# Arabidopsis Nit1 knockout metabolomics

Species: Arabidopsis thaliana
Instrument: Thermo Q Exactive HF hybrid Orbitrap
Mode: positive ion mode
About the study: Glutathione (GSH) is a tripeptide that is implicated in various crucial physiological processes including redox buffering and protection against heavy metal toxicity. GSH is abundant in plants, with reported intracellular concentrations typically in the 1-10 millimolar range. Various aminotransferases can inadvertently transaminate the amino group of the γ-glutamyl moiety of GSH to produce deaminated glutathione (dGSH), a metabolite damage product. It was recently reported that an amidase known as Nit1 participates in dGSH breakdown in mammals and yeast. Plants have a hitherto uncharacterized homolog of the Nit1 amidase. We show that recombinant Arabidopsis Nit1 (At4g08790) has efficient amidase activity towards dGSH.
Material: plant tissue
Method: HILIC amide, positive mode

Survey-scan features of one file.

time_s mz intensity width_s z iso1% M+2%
591 297.944 6.1e5 4 - - -
591 312.973 5.9e5 6 - - -
591 697.875 5.1e5 3 - - -
591 696.875 5.0e5 2 - - -
591 526.903 5.0e5 4 1 39 -
591 91.542 4.0e6 3 - - -
591 82.014 3.9e6 8 - - -
591 83.038 3.7e6 4 - - -
591 182.963 2.9e6 7 1 23 29
591 218.984 2.2e6 5 1 23 30
591 332.964 1.7e6 5 - - -
591 288.956 1.3e6 5 - - -
591 323.091 1.3e6 9 1 30 26
591 496.909 1.2e6 5 - - -
591 411.925 1.2e6 5 - - -
591 498.908 1.2e6 4 1 41 17
591 71.029 1.1e6 7 - - -
591 514.920 1.0e6 4 - - -
591 110.013 1.0e6 4 - - -
591 584.893 8.9e5 5 - - -
591 341.102 8.2e5 7 - - -
591 583.895 8.0e5 4 - - -
591 539.934 7.9e5 3 1 57 -
591 201.974 7.9e5 7 - - -
591 428.934 7.5e5 4 - - -
591 92.541 7.4e5 4 - - -
591 84.011 7.2e5 6 - - -
591 515.920 7.2e5 5 - - -
591 304.969 7.2e5 5 1 22 -
591 612.888 7.0e5 4 1 59 25
591 384.926 6.5e5 5 - - -
591 66.254 5.5e5 6 - - -
591 610.889 5.1e5 4 - - -
591 80.034 5.0e5 4 - - -
592 114.004 1.4e6 9 - - -
592 270.945 8.8e5 7 - - -
592 315.955 8.1e5 5 - - -
592 62.024 7.5e5 3 - - -
592 453.948 5.3e5 4 - - -
592 240.953 5.1e5 5 - - -
592 429.935 5.1e5 3 - - -
592 327.985 1.9e6 5 - - -
592 269.011 1.7e6 7 - - -
592 164.067 7.3e5 3 - - -
592 139.527 6.1e5 4 - - -
592 92.043 5.9e5 7 - - -
592 180.073 5.7e5 4 - - -
592 611.890 5.3e5 3 - - -
592 395.960 5.2e5 4 - - -
593 94.546 2.9e6 5 - - -
593 155.030 2.4e6 7 1 12 18
593 311.972 1.9e6 6 - - -
593 141.051 1.5e6 6 - - -
593 100.024 1.4e6 4 - - -
593 124.041 1.1e6 7 - - -
593 151.001 6.4e5 7 - - -
593 383.930 5.9e5 5 - - -
593 264.999 5.6e5 3 - - -
593 153.039 2.9e6 4 - - -
593 110.005 8.8e5 9 - - -
593 128.014 6.3e5 9 - - -
594 151.028 2.1e6 6 - - -
594 203.223 8.0e5 6 - - -
594 231.218 7.8e5 3 - - -
594 83.039 1.1e6 4 - - -
594 202.192 9.7e5 7 - - -
595 83.038 1.9e6 3 - - -
595 168.026 8.0e5 16 - - -
596 214.102 7.8e5 6 - - -
596 77.039 7.1e5 5 - - -
596 110.014 6.9e5 3 - - -
596 216.095 6.1e5 16 - - -
596 74.097 2.4e6 15 - - -
596 214.078 8.1e5 16 - - -
597 88.076 4.1e6 3 - - -
597 217.203 5.6e5 2 - - -
598 203.223 8.3e5 4 - - -
598 88.076 3.6e6 2 - - -
598 84.081 2.8e6 5 - - -
598 75.092 1.2e6 3 - - -
598 145.679 8.9e5 3 - - -
598 144.034 8.6e5 3 - - -
598 146.653 8.5e5 2 - - -
598 148.344 8.1e5 3 - - -
598 236.074 7.1e5 89 - - -
599 130.142 4.2e6 5 - - -
599 214.140 3.2e6 3 1 13 17
599 328.121 6.3e5 3 - - -
599 145.682 5.5e5 3 - - -
600 146.651 5.8e5 4 - - -
600 77.039 6.3e5 3 - - -
601 304.151 4.4e6 3 1 17 -
601 326.120 7.4e5 3 - - -
601 146.196 9.5e5 4 - - -
602 118.065 1.9e6 22 - - -
602 148.339 5.5e5 4 - - -
602 144.039 5.3e5 3 - - -
602 77.039 5.7e5 3 - - -
603 102.128 7.8e5 34 - - -
603 180.160 5.3e5 18 - - -
605 74.097 2.3e6 2 1 5 -
605 84.045 1.1e6 20 - - -
606 202.997 5.8e5 4 - - -
606 88.076 4.4e6 8 - - -
606 77.039 5.9e5 6 - - -
606 259.148 5.7e5 5 - - -
607 84.045 1.0e6 17 - - -
607 123.055 4.9e5 9 - - -
609 160.181 1.5e6 3 - - -
609 239.967 1.4e6 3 - - -
609 257.977 9.5e5 3 - - -
609 230.118 8.6e5 3 - - -
609 280.994 7.8e5 3 - - -
609 458.857 5.6e5 3 - - -
609 326.057 5.6e5 2 - - -
609 148.330 5.3e5 1 - - -
609 278.208 9.3e5 2 - - -
609 75.092 7.3e5 3 - - -
609 260.209 6.3e5 2 - - -
609 162.160 5.5e5 3 - - -
609 97.991 4.1e6 2 - - -
609 84.081 1.9e6 4 - - -
609 430.368 9.7e5 3 - - -
609 139.018 9.0e5 2 - - -
609 188.062 6.5e5 3 - - -
610 341.437 4.4e6 2 - - -
610 102.970 4.3e6 9 - - -
610 394.908 4.3e6 4 - - -
610 171.006 4.1e6 9 - - -
610 81.521 3.2e6 4 - - -
610 459.887 2.7e6 3 - - -
610 406.416 2.6e6 2 - - -
610 450.881 2.3e6 3 - - -
610 389.895 1.9e6 4 - - -
610 300.964 1.6e6 2 - - -
610 162.008 1.5e6 9 - - -
610 645.818 1.4e6 3 - - -
610 330.430 1.3e6 2 - - -
610 147.990 1.1e6 8 - - -
610 63.985 1.1e6 6 - - -
610 168.010 1.0e6 7 - - -
610 395.410 9.9e5 3 - - -
610 155.505 8.6e5 2 - - -
610 122.547 8.5e5 4 - - -
610 471.395 8.1e5 2 - - -
610 108.536 7.8e5 4 - - -
610 101.528 7.5e5 3 - - -
610 580.839 7.5e5 2 - - -
610 350.442 7.2e5 2 - - -
610 396.904 7.0e5 4 - - -
610 63.986 6.9e5 6 - - -
610 171.992 6.7e5 3 - - -
610 369.925 5.9e5 3 - - -
610 92.522 5.6e5 3 - - -
610 320.923 1.9e6 4 - - -
610 309.415 1.9e6 3 - - -
610 504.352 1.8e6 3 1 9 25
610 366.879 1.2e6 6 - - -
610 102.536 1.1e6 3 - - -
610 478.827 9.9e5 5 - - -
610 111.541 9.6e5 2 - - -
610 276.458 7.1e5 2 - - -
610 448.379 2.8e6 4 2 28 -
610 439.374 2.7e6 4 - - -
610 604.792 2.7e6 4 1 15 -
610 374.394 2.6e6 4 - - -
610 236.921 2.0e6 6 - - -
610 277.948 1.7e6 7 - - -
610 348.869 1.6e6 6 - - -
610 365.389 1.3e6 4 - - -
610 100.033 1.3e6 6 - - -
610 264.950 1.3e6 4 - - -
610 140.918 1.2e6 6 - - -
610 513.358 9.7e5 2 - - -
610 300.410 9.5e5 2 - - -
610 450.375 8.5e5 2 - - -
610 92.950 6.4e5 5 - - -
610 208.976 6.3e5 5 - - -
610 318.922 6.3e5 3 - - -
610 341.939 5.8e5 3 - - -
610 371.892 5.6e5 1 - - -
611 380.897 4.2e6 5 - - -
611 338.934 1.5e6 4 - - -
611 91.028 1.4e6 6 - - -
611 495.347 1.2e6 2 - - -
611 327.426 1.1e6 4 - - -
611 176.554 9.0e5 2 - - -
611 569.331 9.0e5 3 - - -
611 405.010 8.8e5 2 - - -
611 734.750 8.4e5 4 - - -
611 158.928 8.4e5 6 - - -
611 298.042 8.1e5 7 - - -
611 320.417 7.3e5 3 - - -
611 436.871 6.7e5 3 - - -
611 275.959 6.5e5 4 - - -
611 427.866 6.4e5 4 - - -
611 267.928 6.2e5 3 - - -
611 392.405 5.7e5 3 - - -
611 510.854 5.7e5 2 - - -
611 126.012 5.5e5 9 - - -
611 439.875 5.3e5 2 - - -
611 330.404 5.1e5 2 - - -
611 218.911 4.0e6 5 - - -
611 339.069 1.7e6 9 - - -
611 125.981 1.6e6 7 - - -
611 145.000 1.4e6 11 - - -
611 391.859 1.4e6 2 - - -
611 276.933 1.3e6 3 - - -
611 61.008 1.2e6 4 - - -
611 605.010 1.2e6 2 - - -
611 129.981 9.6e5 7 - - -
611 560.326 7.9e5 2 - - -
611 321.399 6.8e5 2 - - -
611 136.922 6.8e5 2 - - -
611 404.916 6.6e5 6 - - -
611 458.455 6.5e5 2 - - -
611 79.520 6.3e5 5 - - -
611 584.089 6.1e5 2 - - -
611 97.029 6.0e5 5 - - -
611 256.420 5.6e5 2 - - -
611 265.425 5.3e5 2 - - -
612 177.948 3.3e6 3 - - -
612 325.917 2.9e6 3 - - -
612 195.959 2.6e6 3 - - -
612 236.985 2.2e6 3 - - -
612 125.992 1.9e6 9 - - -
612 348.933 1.7e6 3 - - -
612 307.906 1.5e6 3 - - -
612 409.869 1.2e6 2 - - -
612 341.913 1.1e6 3 - - -
612 397.886 1.0e6 1 - - -
612 350.832 9.2e5 2 - - -
612 260.002 9.1e5 3 - - -
612 386.378 7.9e5 2 - - -
612 368.843 7.0e5 2 - - -
612 383.901 6.9e5 4 - - -
612 284.890 6.2e5 2 - - -
612 442.352 5.9e5 2 - - -
612 432.886 5.6e5 3 - - -
612 302.927 5.3e5 3 - - -
612 266.880 5.3e5 1 - - -
612 622.802 9.4e5 5 - - -
612 332.907 7.0e5 1 - - -
612 316.053 8.3e5 10 - - -
613 86.956 1.2e6 9 - - -
613 133.976 5.6e5 8 - - -
614 406.416 9.8e5 2 - - -
614 184.003 9.2e5 42 - - -
614 280.994 6.0e5 8 - - -
614 102.536 5.7e5 5 - - -
614 131.129 5.5e5 14 - - -
614 74.097 2.2e6 13 - - -
614 142.977 9.5e5 27 - - -
614 125.960 6.2e5 10 - - -
615 125.981 1.4e6 8 - - -
616 309.222 1.5e6 6 - - -
616 125.982 9.4e5 6 - - -
617 146.159 8.5e5 15 - - -
618 102.970 2.7e6 5 - - -
618 88.023 1.8e6 3 - - -
619 90.526 4.1e6 2 - - -
620 126.990 4.6e6 4 - - -
621 90.526 2.8e6 3 - - -
622 110.009 1.2e6 28 - - -
622 214.102 9.1e5 63 - - -
622 88.076 4.5e6 12 - - -
622 74.097 2.1e6 6 - - -
622 90.526 2.1e6 5 - - -
622 72.081 1.7e6 4 - - -
622 79.021 6.1e5 7 - - -
623 214.080 9.3e5 21 - - -
625 118.087 3.0e6 4 - - -
625 112.112 2.6e6 7 - - -
625 102.128 6.3e5 31 - - -
629 112.112 1.9e6 3 - - -
630 118.065 1.8e6 8 - - -
630 72.081 1.7e6 16 - - -
630 208.040 7.4e5 2 - - -
630 123.055 6.2e5 61 - - -
630 61.040 1.2e6 20 - - -
630 184.074 9.4e5 59 - - -
630 74.060 6.3e5 28 - - -
633 61.040 1.2e6 4 - - -
633 88.076 4.6e6 6 - - -
633 118.065 1.8e6 10 - - -
633 84.045 1.3e6 11 - - -
635 118.086 3.3e6 13 - - -
636 74.097 2.2e6 6 - - -
636 112.112 1.9e6 8 - - -
637 88.076 4.6e6 2 - - -
640 88.076 4.6e6 6 - - -
641 74.097 2.2e6 9 - - -
642 118.065 1.7e6 12 - - -
642 142.977 6.9e5 36 - - -
644 118.086 3.2e6 3 - - -
644 61.040 1.3e6 5 - - -
644 84.045 1.2e6 4 - - -
644 72.081 1.1e6 3 1 4 -
644 79.021 6.6e5 22 - - -
645 72.081 1.1e6 5 - - -
645 74.060 5.4e5 13 - - -
646 84.960 4.0e6 2 - - -
648 143.997 1.5e6 13 - - -
649 84.960 3.2e6 7 - - -
651 88.076 4.6e6 5 - - -
651 74.097 2.2e6 2 - - -
651 214.080 9.3e5 29 - - -
652 129.139 2.4e6 11 - - -
652 74.097 2.0e6 3 - - -
652 61.040 1.6e6 6 - - -
652 72.081 9.1e5 3 1 4 -
653 118.086 3.3e6 7 - - -
653 118.065 1.7e6 5 - - -
655 88.076 4.3e6 3 - - -
656 118.086 3.4e6 2 - - -
656 74.097 2.2e6 4 - - -
656 61.040 1.4e6 4 - - -
656 79.021 6.6e5 3 - - -
657 118.065 1.7e6 7 - - -
658 88.076 4.3e6 2 - - -
659 118.086 3.2e6 6 - - -
659 129.139 1.6e6 3 - - -
660 74.097 1.8e6 3 - - -
660 217.089 6.4e5 131 - - -
660 214.078 9.3e5 132 - - -
660 77.039 7.8e5 45 - - -
661 61.040 1.5e6 5 - - -
661 125.986 4.2e6 8 - - -
661 79.021 6.9e5 4 - - -
662 84.960 2.1e6 5 - - -
662 61.040 1.5e6 2 - - -
662 84.045 1.2e6 3 1 8 -
664 163.133 2.5e6 94 - - -
664 61.040 1.9e6 4 - - -
664 72.081 9.4e5 13 - - -
664 79.021 7.9e5 6 - - -
664 130.050 6.6e5 37 - - -
664 84.045 1.3e6 7 - - -
664 102.055 7.9e5 9 - - -
666 118.065 1.6e6 6 - - -
667 84.960 1.7e6 3 - - -
668 88.076 4.1e6 5 - - -
668 84.960 1.8e6 3 - - -
668 214.099 7.8e5 18 - - -
669 233.112 6.3e5 151 1 13 -
670 61.040 1.8e6 6 - - -
670 79.021 7.6e5 7 - - -
670 118.065 1.6e6 4 - - -
670 84.960 1.5e6 2 - - -
671 129.139 1.3e6 7 - - -
671 214.080 1.0e6 34 - - -
674 102.055 7.1e5 3 - - -
674 141.959 6.9e5 29 - - -
675 74.060 5.5e5 30 - - -
675 74.097 2.1e6 7 - - -
675 118.065 1.6e6 12 - - -
675 202.126 8.3e5 142 - - -
675 160.079 5.9e5 155 - - -
676 79.021 7.6e5 4 - - -
676 118.086 3.7e6 15 - - -
676 84.045 1.2e6 16 - - -
676 148.060 5.0e5 211 - - -
677 61.040 1.7e6 3 - - -
678 118.086 3.5e6 2 - - -
678 84.960 1.3e6 5 - - -
679 77.039 7.1e5 4 - - -
679 74.097 1.7e6 3 - - -
680 129.139 9.3e5 4 - - -
681 84.960 1.2e6 4 - - -
681 132.048 5.3e5 120 - - -
682 79.021 7.9e5 5 - - -
683 61.040 2.1e6 8 - - -
683 74.097 2.1e6 4 - - -
683 118.086 3.8e6 7 1 7 -
683 118.065 1.6e6 4 - - -
684 130.050 7.5e5 22 - - -
684 72.081 6.0e5 2 - - -
685 79.021 6.9e5 2 - - -
686 74.097 1.9e6 4 - - -
688 118.086 3.8e6 5 - - -
688 61.040 2.1e6 4 - - -
688 74.097 1.8e6 4 - - -
688 84.960 1.0e6 2 - - -
689 72.081 6.5e5 2 - - -
689 74.060 5.8e5 21 - - -
690 84.045 1.2e6 3 - - -
690 79.021 7.5e5 6 - - -
690 84.960 9.8e5 2 - - -
691 61.040 2.0e6 3 - - -
692 74.097 2.2e6 4 - - -
692 84.045 1.3e6 2 - - -
692 125.986 1.8e6 3 - - -
692 214.102 9.2e5 53 - - -
692 216.095 6.3e5 131 - - -
693 84.960 1.0e6 5 - - -
694 77.039 7.9e5 27 1 5 -
695 74.097 1.8e6 3 - - -
695 236.074 8.9e5 149 - - -
696 141.959 8.2e5 45 - - -
696 259.148 1.2e6 83 - - -
